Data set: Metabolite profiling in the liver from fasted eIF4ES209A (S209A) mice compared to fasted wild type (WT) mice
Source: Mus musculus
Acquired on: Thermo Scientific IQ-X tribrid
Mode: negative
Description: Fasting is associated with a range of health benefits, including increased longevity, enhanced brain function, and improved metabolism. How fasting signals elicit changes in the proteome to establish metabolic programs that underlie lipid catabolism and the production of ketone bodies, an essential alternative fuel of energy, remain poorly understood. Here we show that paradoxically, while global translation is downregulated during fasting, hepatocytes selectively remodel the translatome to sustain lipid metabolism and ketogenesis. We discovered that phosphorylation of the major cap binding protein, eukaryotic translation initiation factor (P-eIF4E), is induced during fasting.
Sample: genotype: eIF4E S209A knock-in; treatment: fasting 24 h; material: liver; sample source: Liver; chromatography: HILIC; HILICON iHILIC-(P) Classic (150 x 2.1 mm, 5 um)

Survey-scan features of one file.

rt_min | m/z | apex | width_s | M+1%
5.95 | 343.078 | 1.7e4 | 7 | -
5.95 | 214.997 | 1.5e4 | 21 | -
5.98 | 128.072 | 1.7e5 | 9 | 6
5.98 | 136.863 | 1.7e5 | 29 | -
5.98 | 421.165 | 1.2e5 | 7 | 15
5.98 | 254.698 | 4.1e4 | 14 | -
5.98 | 245.043 | 2.5e4 | 7 | -
5.98 | 138.860 | 2.4e4 | 29 | -
5.98 | 440.141 | 2.3e4 | 6 | -
5.98 | 395.052 | 2.1e4 | 6 | -
5.98 | 138.023 | 2.0e4 | 8 | -
5.98 | 242.080 | 1.4e4 | 6 | -
6.00 | 287.052 | 1.6e5 | 9 | 12
6.00 | 111.020 | 1.5e5 | 11 | -
6.00 | 341.027 | 2.1e4 | 8 | -
6.00 | 162.060 | 1.5e4 | 6 | -
6.03 | 274.112 | 1.8e5 | 9 | 13
6.03 | 424.579 | 1.2e5 | 11 | 29
6.03 | 376.119 | 1.1e5 | 9 | 14
6.03 | 850.166 | 1.1e5 | 11 | 32
6.03 | 324.073 | 5.3e4 | 9 | 13
6.03 | 567.145 | 4.2e4 | 6 | -
6.03 | 475.096 | 4.0e4 | 8 | -
6.03 | 152.996 | 3.8e4 | 8 | -
6.03 | 144.067 | 2.8e4 | 14 | -
6.03 | 264.109 | 2.4e4 | 9 | -
6.03 | 208.075 | 2.3e4 | 6 | -
6.03 | 344.036 | 2.0e4 | 11 | -
6.03 | 494.157 | 1.5e4 | 8 | -
6.03 | 153.092 | 1.5e4 | 35 | -
6.05 | 93.001 | 9.3e4 | 40 | -
6.05 | 194.068 | 5.3e4 | 9 | 9
6.05 | 253.086 | 3.9e4 | 43 | -
6.05 | 366.104 | 2.1e4 | 9 | -
6.05 | 424.061 | 2.0e4 | 8 | -
6.05 | 104.035 | 1.8e4 | 9 | -
6.05 | 146.926 | 1.8e4 | 58 | -
6.05 | 132.067 | 1.6e4 | 8 | -
6.08 | 139.985 | 1.9e5 | 9 | -
6.08 | 189.077 | 1.1e5 | 9 | 11
